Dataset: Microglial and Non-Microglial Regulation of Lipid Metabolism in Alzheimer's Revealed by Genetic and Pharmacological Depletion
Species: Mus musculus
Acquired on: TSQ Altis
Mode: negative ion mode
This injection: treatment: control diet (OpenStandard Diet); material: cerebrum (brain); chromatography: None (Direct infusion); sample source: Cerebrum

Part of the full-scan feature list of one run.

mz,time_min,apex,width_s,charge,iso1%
990.3,0.52,3.8e4,14,-,-
737.8,0.52,3.7e4,10,-,-
900.7,0.52,3.5e4,2,-,-
994.7,0.52,3.5e4,6,-,-
972.4,0.52,3.4e4,11,-,-
947.6,0.52,3.2e4,18,-,-
917.9,0.52,2.1e4,2,-,-
789.3,0.53,5.6e4,5,-,-
683.6,0.53,5.6e4,6,-,-
695.0,0.53,5.2e4,6,-,-
957.0,0.53,4.1e4,5,-,-
981.2,0.53,3.7e4,15,-,-
855.9,0.53,3.2e4,7,-,-
953.8,0.53,3.0e4,9,-,-
925.2,0.53,3.0e4,7,-,-
992.5,0.53,2.9e4,13,-,-
982.5,0.53,2.8e4,17,-,-
830.1,0.53,1.8e4,8,-,-
721.9,0.55,6.9e4,18,-,-
859.5,0.55,6.5e4,13,-,-
696.7,0.55,5.6e4,6,1,58
699.9,0.55,5.4e4,4,-,-
656.4,0.55,4.4e4,6,-,-
942.5,0.55,4.3e4,7,-,-
786.8,0.55,3.9e4,10,-,-
636.7,0.55,3.8e4,7,-,-
957.6,0.55,3.8e4,32,1,76
974.8,0.55,3.1e4,8,-,-
920.0,0.55,2.7e4,3,-,-
935.1,0.55,2.0e4,6,-,-
816.6,0.56,8.3e4,14,-,-
730.1,0.56,6.0e4,14,-,-
760.5,0.56,5.8e4,5,-,-
619.0,0.56,5.4e4,31,-,-
844.3,0.56,5.4e4,7,-,-
650.1,0.56,5.2e4,13,-,-
713.7,0.56,3.9e4,8,-,-
826.0,0.56,3.8e4,11,-,-
855.5,0.56,3.4e4,8,-,-
988.8,0.56,1.3e4,6,-,-
744.8,0.57,6.7e4,7,-,-
603.7,0.57,6.5e4,23,-,-
632.9,0.57,5.5e4,16,-,-
645.3,0.57,5.3e4,13,-,-
862.8,0.57,4.7e4,5,-,-
624.1,0.57,4.6e4,30,-,-
627.3,0.57,4.3e4,18,-,-
675.0,0.57,4.2e4,10,-,-
931.3,0.57,3.1e4,7,-,-
997.8,0.57,2.5e4,4,-,-
784.1,0.59,6.4e4,12,-,-
787.7,0.59,6.2e4,6,-,-
619.7,0.59,5.8e4,29,-,-
866.3,0.59,5.6e4,6,-,-
632.2,0.59,4.6e4,18,-,-
861.7,0.59,4.5e4,6,-,-
733.8,0.59,4.2e4,7,-,-
737.0,0.59,4.2e4,5,-,-
898.3,0.59,4.0e4,5,-,-
966.6,0.59,3.9e4,6,-,-
670.2,0.59,3.8e4,14,-,-
965.7,0.59,3.5e4,7,-,-
872.8,0.59,3.1e4,5,-,-
932.7,0.59,2.8e4,2,-,-
910.0,0.59,2.3e4,4,-,-
979.8,0.59,2.0e4,7,-,-
652.8,0.60,5.4e4,6,-,-
612.0,0.60,4.9e4,16,-,-
651.8,0.60,3.9e4,13,-,-
884.9,0.60,3.8e4,3,-,-
983.0,0.60,3.6e4,2,-,-
945.4,0.60,3.5e4,12,-,-
924.8,0.60,3.1e4,18,-,-
956.3,0.60,2.6e4,4,-,-
879.9,0.60,2.6e4,10,-,-
980.8,0.60,2.2e4,13,-,-
729.4,0.61,7.5e4,20,-,-
743.9,0.61,6.8e4,5,-,-
739.8,0.61,6.3e4,4,-,-
672.9,0.61,6.2e4,15,-,-
646.3,0.61,5.2e4,6,-,-
716.0,0.61,4.5e4,7,-,-
915.8,0.61,3.8e4,16,-,-
976.5,0.61,3.1e4,5,1,87
892.0,0.61,2.7e4,3,-,-
951.8,0.61,2.6e4,6,-,-
932.1,0.61,2.5e4,9,-,-
754.7,0.63,8.2e4,15,-,-
693.6,0.63,8.0e4,6,-,-
817.5,0.63,5.6e4,9,-,-
845.6,0.63,5.5e4,6,-,-
683.2,0.63,5.1e4,6,-,-
648.1,0.63,5.0e4,25,-,-
757.3,0.63,4.8e4,11,-,-
819.4,0.63,4.6e4,5,-,-
604.1,0.63,4.4e4,7,-,-
759.9,0.63,3.9e4,10,-,-
971.5,0.63,2.9e4,14,-,-
903.2,0.63,2.6e4,18,-,-
675.5,0.64,5.9e4,6,-,-
771.6,0.64,5.3e4,13,-,-
608.4,0.64,4.8e4,3,-,-
718.5,0.64,4.1e4,14,-,-
629.5,0.64,3.9e4,16,-,-
973.3,0.64,3.9e4,22,-,-
785.2,0.64,3.8e4,11,-,-
944.8,0.64,3.5e4,7,-,-
940.0,0.64,3.4e4,10,-,-
647.6,0.64,3.3e4,14,-,-
947.2,0.64,3.3e4,8,-,-
923.4,0.64,2.5e4,14,-,-
711.6,0.64,2.3e4,4,-,-
692.9,0.65,8.4e4,4,-,-
825.6,0.65,7.0e4,30,-,-
659.1,0.65,5.4e4,10,-,-
915.3,0.65,3.5e4,23,-,-
644.8,0.65,3.2e4,6,-,-
614.5,0.65,3.0e4,6,-,-
622.7,0.65,3.0e4,10,-,-
662.3,0.67,6.8e4,6,-,-
673.9,0.67,6.6e4,13,-,-
717.4,0.67,5.1e4,22,-,-
690.0,0.67,4.7e4,8,-,-
812.0,0.67,3.7e4,12,-,-
873.6,0.67,3.3e4,8,-,-
626.3,0.67,3.1e4,4,-,-
821.3,0.68,6.3e4,7,-,-
760.6,0.68,5.7e4,10,-,-
604.5,0.68,5.0e4,11,-,-
913.5,0.68,4.3e4,6,-,-
869.8,0.68,4.2e4,16,-,-
889.3,0.68,4.2e4,6,-,-
603.6,0.68,3.2e4,4,-,-
962.7,0.68,3.2e4,6,-,-
964.7,0.68,3.0e4,8,-,-
966.2,0.68,2.7e4,10,-,-
961.9,0.68,1.8e4,8,-,-
755.0,0.69,6.8e4,14,-,-
786.4,0.69,6.4e4,11,-,-
698.9,0.69,5.5e4,8,-,-
784.7,0.69,4.9e4,20,-,-
720.8,0.69,4.7e4,14,-,-
682.9,0.69,4.6e4,14,-,-
668.2,0.69,4.5e4,7,-,-
940.9,0.69,4.3e4,4,-,-
951.6,0.69,4.0e4,5,-,-
993.7,0.69,3.8e4,6,1,67
831.1,0.69,3.8e4,14,-,-
641.6,0.69,3.6e4,8,-,-
611.4,0.69,3.5e4,9,-,-
930.7,0.69,3.2e4,25,-,-
741.7,0.69,3.0e4,14,-,-
676.3,0.71,5.7e4,23,-,-
770.7,0.71,5.5e4,12,-,-
667.3,0.71,4.3e4,18,-,-
931.8,0.71,4.0e4,8,-,-
704.1,0.71,3.9e4,9,-,-
981.5,0.71,3.8e4,7,-,-
924.1,0.71,2.8e4,14,-,-
709.5,0.72,7.0e4,14,-,-
600.9,0.72,5.3e4,7,-,-
816.2,0.72,5.0e4,9,-,-
610.7,0.72,4.8e4,6,-,-
660.7,0.72,4.4e4,5,-,-
650.1,0.72,4.3e4,12,-,-
758.0,0.72,4.2e4,13,-,-
605.5,0.72,4.0e4,6,-,-
914.0,0.72,3.5e4,11,-,-
908.1,0.72,3.3e4,9,-,-
925.6,0.72,3.0e4,16,-,-
955.6,0.72,2.8e4,10,-,-
843.2,0.72,1.6e4,6,-,-
999.6,0.72,1.3e4,6,-,-
832.1,0.73,5.0e4,7,-,-
815.0,0.73,5.0e4,2,-,-
817.1,0.73,4.9e4,18,-,-
691.3,0.73,4.9e4,7,-,-
671.1,0.73,4.6e4,17,-,-
664.4,0.73,3.3e4,8,-,-
651.8,0.73,2.8e4,5,-,-
877.7,0.73,2.7e4,6,-,-
986.1,0.73,2.2e4,6,-,-
690.8,0.75,4.5e4,10,-,-
880.3,0.75,3.9e4,11,-,-
871.1,0.75,3.7e4,10,-,-
736.2,0.75,3.6e4,6,-,-
705.0,0.75,3.6e4,10,-,-
803.3,0.75,3.2e4,6,-,-
872.7,0.75,3.2e4,10,-,-
916.8,0.75,3.2e4,18,-,-
852.0,0.75,3.0e4,9,-,-
963.5,0.75,2.8e4,13,-,-
829.4,0.75,2.3e4,10,-,-
825.1,0.76,5.6e4,8,-,-
771.1,0.76,5.2e4,5,-,-
943.5,0.76,4.3e4,10,-,-
961.2,0.76,4.2e4,3,-,-
856.0,0.76,4.1e4,13,-,-
892.2,0.76,3.7e4,11,-,-
800.2,0.76,3.1e4,10,-,-
